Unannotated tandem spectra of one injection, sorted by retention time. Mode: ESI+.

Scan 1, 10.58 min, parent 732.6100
strong (>30%): 184.073
medium (5-30%): 185.076 732.607

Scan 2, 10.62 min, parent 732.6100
strong (>30%): 184.073
medium (5-30%): 185.076 732.608

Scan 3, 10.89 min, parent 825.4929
strong (>30%): 741.529
medium (5-30%): 682.455 742.536
weak (<5%): 683.459 739.512

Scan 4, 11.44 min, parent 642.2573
strong (>30%): 558.295
medium (5-30%): 104.107 499.222 559.296
weak (<5%): 86.096

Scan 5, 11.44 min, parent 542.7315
strong (>30%): 122.924 206.885 290.846
medium (5-30%): 104.108 184.072

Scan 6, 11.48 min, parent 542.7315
strong (>30%): 122.924 206.885 290.845
medium (5-30%): 104.107 184.072
weak (<5%): 207.889

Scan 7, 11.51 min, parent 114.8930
strong (>30%): 40.962 114.895
weak (<5%): 40.987

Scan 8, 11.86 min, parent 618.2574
strong (>30%): 104.107 534.295
medium (5-30%): 282.815 475.221 535.299
weak (<5%): 86.096 476.226

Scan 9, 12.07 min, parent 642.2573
strong (>30%): 104.107 558.295
medium (5-30%): 499.222 559.296
weak (<5%): 86.096 500.223

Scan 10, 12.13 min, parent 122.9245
strong (>30%): 67.055
medium (5-30%): 95.041

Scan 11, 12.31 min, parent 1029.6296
strong (>30%): 534.294 1029.626
medium (5-30%): 104.108 475.217 535.299
weak (<5%): 86.095 534.677 562.288 596.262 638.244

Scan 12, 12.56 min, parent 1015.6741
strong (>30%): 1015.671
medium (5-30%): 496.337 520.338
weak (<5%): 104.107 184.071 478.330 518.318 521.337 599.435 623.448

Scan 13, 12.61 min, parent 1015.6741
strong (>30%): 1015.671
medium (5-30%): 496.338 520.338
weak (<5%): 104.107 109.063 184.072 478.328 497.349 502.324 521.343 599.442 623.437

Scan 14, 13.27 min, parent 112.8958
strong (>30%): 55.055 58.066

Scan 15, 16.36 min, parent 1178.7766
strong (>30%): 226.950 702.863 770.848 838.840 906.822 974.813 1008.811 1042.799 1110.787
medium (5-30%): 362.922 430.914 498.899 566.891 634.876 1043.304 1076.790 1144.791 1178.766

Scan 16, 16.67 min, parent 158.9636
strong (>30%): 90.977
medium (5-30%): 46.987

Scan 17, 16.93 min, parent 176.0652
strong (>30%): 60.080 140.104 148.085 176.068
medium (5-30%): 55.015
weak (<5%): 148.142

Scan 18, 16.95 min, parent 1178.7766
strong (>30%): 702.861 770.853 838.836 906.825 974.813 1042.802 1110.779
medium (5-30%): 226.951 362.928 430.909 566.895 634.878 839.842 907.837 1008.806 1043.794 1076.784 1178.788

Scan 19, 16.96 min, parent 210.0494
strong (>30%): 118.994 210.051

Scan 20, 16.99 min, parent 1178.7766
strong (>30%): 634.871 702.861 770.852 838.844 906.820 974.810 1042.800 1110.786
medium (5-30%): 226.953 430.904 513.927 907.825 975.802 1008.800 1009.313 1043.300 1043.812 1145.782

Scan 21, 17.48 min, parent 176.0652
strong (>30%): 43.018 58.066 60.079 176.067
medium (5-30%): 117.054

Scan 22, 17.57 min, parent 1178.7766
strong (>30%): 226.950 430.918 566.886 702.860 770.851 838.833 906.822 974.812 1042.796 1076.788 1110.783
medium (5-30%): 362.925 907.814 940.815 975.306 1008.808 1043.297 1178.776

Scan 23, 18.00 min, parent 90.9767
strong (>30%): 46.988 51.022 65.038
weak (<5%): 47.020

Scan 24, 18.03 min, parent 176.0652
strong (>30%): 45.034 117.055 176.064
medium (5-30%): 55.051 71.049

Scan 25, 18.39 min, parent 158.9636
strong (>30%): 70.066 90.976
medium (5-30%): 115.051
weak (<5%): 91.014

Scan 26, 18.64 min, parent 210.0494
strong (>30%): 137.083 210.050
medium (5-30%): 55.053 110.059 140.073
weak (<5%): 137.130 164.109

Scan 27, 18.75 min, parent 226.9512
strong (>30%): 90.976
medium (5-30%): 57.068 111.118 127.039 210.186
weak (<5%): 123.088 151.946

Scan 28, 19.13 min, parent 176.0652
strong (>30%): 93.069 117.054

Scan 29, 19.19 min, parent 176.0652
strong (>30%): 43.018 55.054 99.042 117.056

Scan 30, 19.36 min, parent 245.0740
strong (>30%): 245.075
medium (5-30%): 83.020 133.081 155.077 228.042
weak (<5%): 83.070 143.027

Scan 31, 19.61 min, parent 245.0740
strong (>30%): 245.074
medium (5-30%): 73.083 118.084 155.078 160.099
weak (<5%): 155.127

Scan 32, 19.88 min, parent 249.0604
strong (>30%): 249.058
medium (5-30%): 85.026 117.985 118.989 207.125

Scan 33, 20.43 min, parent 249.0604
strong (>30%): 118.996 249.060
medium (5-30%): 206.153

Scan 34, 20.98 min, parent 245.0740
strong (>30%): 81.070 98.093 125.030

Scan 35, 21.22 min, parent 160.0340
strong (>30%): 88.076
medium (5-30%): 58.066 116.107

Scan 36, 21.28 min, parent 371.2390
strong (>30%): 45.045 371.239
medium (5-30%): 73.027 89.059 111.080 119.067 131.067 235.111 262.179
weak (<5%): 73.064 88.028 103.037 176.012 312.113 353.214

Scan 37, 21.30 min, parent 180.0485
strong (>30%): 134.071 135.044

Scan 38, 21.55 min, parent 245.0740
strong (>30%): 69.069 245.074
medium (5-30%): 60.082 190.792
weak (<5%): 69.103

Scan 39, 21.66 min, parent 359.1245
strong (>30%): 359.125
medium (5-30%): 177.088 207.095 222.075
weak (<5%): 45.045 88.076 89.057 116.070 184.112 203.073 208.171 221.085 239.101 241.107 341.112 342.423

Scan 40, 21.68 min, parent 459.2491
strong (>30%): 45.046
medium (5-30%): 115.074 119.087 121.050 165.052 197.080 208.177 369.190 403.240 423.063
weak (<5%): 133.083 136.085 160.032 261.082 322.857 416.314 423.105

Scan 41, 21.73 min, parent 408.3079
strong (>30%): 45.046 81.018 122.058 122.949 133.086 150.088 160.033 184.090 248.161 250.174 266.169 278.174 281.051 331.084 333.275 362.297 408.309
medium (5-30%): 94.027

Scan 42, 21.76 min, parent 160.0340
strong (>30%): 43.054 88.073 101.057 103.034
weak (<5%): 101.095

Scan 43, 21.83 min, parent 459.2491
strong (>30%): 45.046
medium (5-30%): 89.057 119.086 127.075 131.067 133.061 163.113 221.151 242.170 299.117 311.072 322.210 365.151 387.116 392.135 441.791
weak (<5%): 253.148 441.815

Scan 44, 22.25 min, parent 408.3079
strong (>30%): 81.019 89.061 94.026 250.177 408.310
medium (5-30%): 45.034 72.082 122.057 163.075 192.133 197.078 206.154 220.165 221.172 266.169 272.976 321.222 363.299

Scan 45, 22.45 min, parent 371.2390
strong (>30%): 371.239
medium (5-30%): 45.034 83.022 89.058 103.040 123.044 133.085 187.109 237.094 336.301
weak (<5%): 59.059 133.115 197.071 227.117 266.998 336.350 369.335

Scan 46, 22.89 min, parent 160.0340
strong (>30%): 44.050 88.073

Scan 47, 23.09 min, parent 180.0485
strong (>30%): 98.032 107.083 120.018 123.095
medium (5-30%): 123.127 138.092
weak (<5%): 123.157

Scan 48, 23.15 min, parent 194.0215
strong (>30%): 107.048 135.042 180.958
medium (5-30%): 55.017 67.055 70.064 116.126 152.072 194.025
weak (<5%): 135.090 181.012

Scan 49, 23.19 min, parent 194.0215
strong (>30%): 68.058 107.047 135.044
medium (5-30%): 57.069 58.064 102.091

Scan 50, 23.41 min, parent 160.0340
strong (>30%): 60.081 160.033
medium (5-30%): 120.089 133.073

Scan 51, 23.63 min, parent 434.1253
strong (>30%): 160.034
medium (5-30%): 161.035 297.078 434.124
weak (<5%): 298.077

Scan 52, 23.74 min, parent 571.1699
strong (>30%): 434.123
medium (5-30%): 160.034 297.078 435.128 436.138
weak (<5%): 133.089 298.081 298.107 365.074 367.082 371.221 571.164

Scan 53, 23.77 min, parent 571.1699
strong (>30%): 434.124
medium (5-30%): 160.034 297.077 435.126 436.142
weak (<5%): 89.060 117.074 235.132 265.258 298.082 299.094 371.227 433.934

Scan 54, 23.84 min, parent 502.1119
strong (>30%): 160.033 297.080 434.124
medium (5-30%): 116.070 365.066 435.125
weak (<5%): 70.064 161.033 238.107 298.080 299.089 361.283 366.062 367.080 433.512 435.036

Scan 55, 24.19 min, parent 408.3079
strong (>30%): 57.068 73.064 109.101 130.082 143.068 152.987 177.107 178.122 182.080 236.088 249.131 253.119 262.172 391.139
medium (5-30%): 250.952 307.201 374.112 408.310

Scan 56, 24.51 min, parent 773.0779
strong (>30%): 398.031 523.048
medium (5-30%): 148.001 524.055 773.078
weak (<5%): 273.017 648.060

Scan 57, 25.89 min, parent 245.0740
strong (>30%): 245.072
medium (5-30%): 116.073 125.033 136.118 161.076 164.011 164.145 166.077 171.075
weak (<5%): 112.117 136.130 137.092

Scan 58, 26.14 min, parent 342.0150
strong (>30%): 210.044 254.036 342.012
medium (5-30%): 120.090 150.022 166.056 194.015 236.026 238.005 252.025 285.891 298.021 324.009
weak (<5%): 155.001 208.031 211.042 270.189 283.158

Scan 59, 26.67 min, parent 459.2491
strong (>30%): 45.045
medium (5-30%): 61.027 119.086 230.095 269.173 333.012
weak (<5%): 69.031 120.087 138.090 197.074 236.960 253.102 414.057 442.798

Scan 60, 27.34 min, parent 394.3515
strong (>30%): 45.034 113.058 133.084 195.123 376.986
medium (5-30%): 60.063 107.069 111.114 119.865 167.143 185.114 211.089 235.100 277.067 338.102 350.137 364.214 376.244

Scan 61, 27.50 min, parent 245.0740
strong (>30%): 71.981 169.007 245.076
medium (5-30%): 200.120

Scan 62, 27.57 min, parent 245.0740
strong (>30%): 94.072 125.031 245.072
medium (5-30%): 143.028
weak (<5%): 94.111 125.070

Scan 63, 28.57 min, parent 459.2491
strong (>30%): 45.045 119.086
medium (5-30%): 101.116 113.058
weak (<5%): 45.071 123.038 135.081 157.099 178.024 192.010 213.114 347.170 387.117 442.794

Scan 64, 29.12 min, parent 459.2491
strong (>30%): 45.045 119.085
medium (5-30%): 58.066 60.079 78.044 179.086 197.080 237.147 340.037 429.198
weak (<5%): 135.082 187.102 195.097 217.079 283.123 397.330 416.219 423.935

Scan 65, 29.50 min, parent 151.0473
strong (>30%): 45.034 96.044 106.064
medium (5-30%): 96.079 109.026
weak (<5%): 106.085

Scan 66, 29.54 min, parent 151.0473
strong (>30%): 45.033 81.069
medium (5-30%): 92.048

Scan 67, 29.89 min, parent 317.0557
strong (>30%): 213.044 271.049 317.055
medium (5-30%): 129.062 243.054 255.053 272.054 299.048
weak (<5%): 107.090 116.068 189.123 228.174

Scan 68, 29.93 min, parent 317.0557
strong (>30%): 271.049 317.055
medium (5-30%): 213.044 243.055 272.044 299.047
weak (<5%): 45.044 57.069 83.061 144.021 169.052 227.055 255.055 256.265 257.033 259.041

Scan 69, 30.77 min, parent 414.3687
strong (>30%): 45.046 119.084
medium (5-30%): 46.049 89.060 165.088 166.059 192.180 339.037 368.796
weak (<5%): 61.029 85.029 85.101 135.079 179.139 335.282

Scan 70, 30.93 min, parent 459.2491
strong (>30%): 45.045
medium (5-30%): 59.059 119.086 361.018 441.796
weak (<5%): 120.002 120.091 123.039 124.044 135.081 136.082 171.092 177.104 255.060 282.304 367.801 415.208 442.793

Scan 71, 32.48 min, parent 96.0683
strong (>30%): 54.034 81.044
medium (5-30%): 55.055 96.068

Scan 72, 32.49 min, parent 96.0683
strong (>30%): 81.045
medium (5-30%): 54.034 96.068
weak (<5%): 68.050

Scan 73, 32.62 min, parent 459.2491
strong (>30%): 45.046 119.084
medium (5-30%): 69.032 121.051 123.044 135.081 153.054 316.195 441.361
weak (<5%): 45.070 170.111 281.131 340.208 376.825 390.848

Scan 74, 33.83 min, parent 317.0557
strong (>30%): 271.050 317.055
medium (5-30%): 213.045 243.058 299.043
weak (<5%): 46.065 169.054 272.049

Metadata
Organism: Homo sapiens
Acquired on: 6545 Q-TOF LC/MS
Study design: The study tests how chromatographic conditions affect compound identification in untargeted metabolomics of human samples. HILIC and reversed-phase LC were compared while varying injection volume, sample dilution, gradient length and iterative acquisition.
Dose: 8 uL injection
Dataset: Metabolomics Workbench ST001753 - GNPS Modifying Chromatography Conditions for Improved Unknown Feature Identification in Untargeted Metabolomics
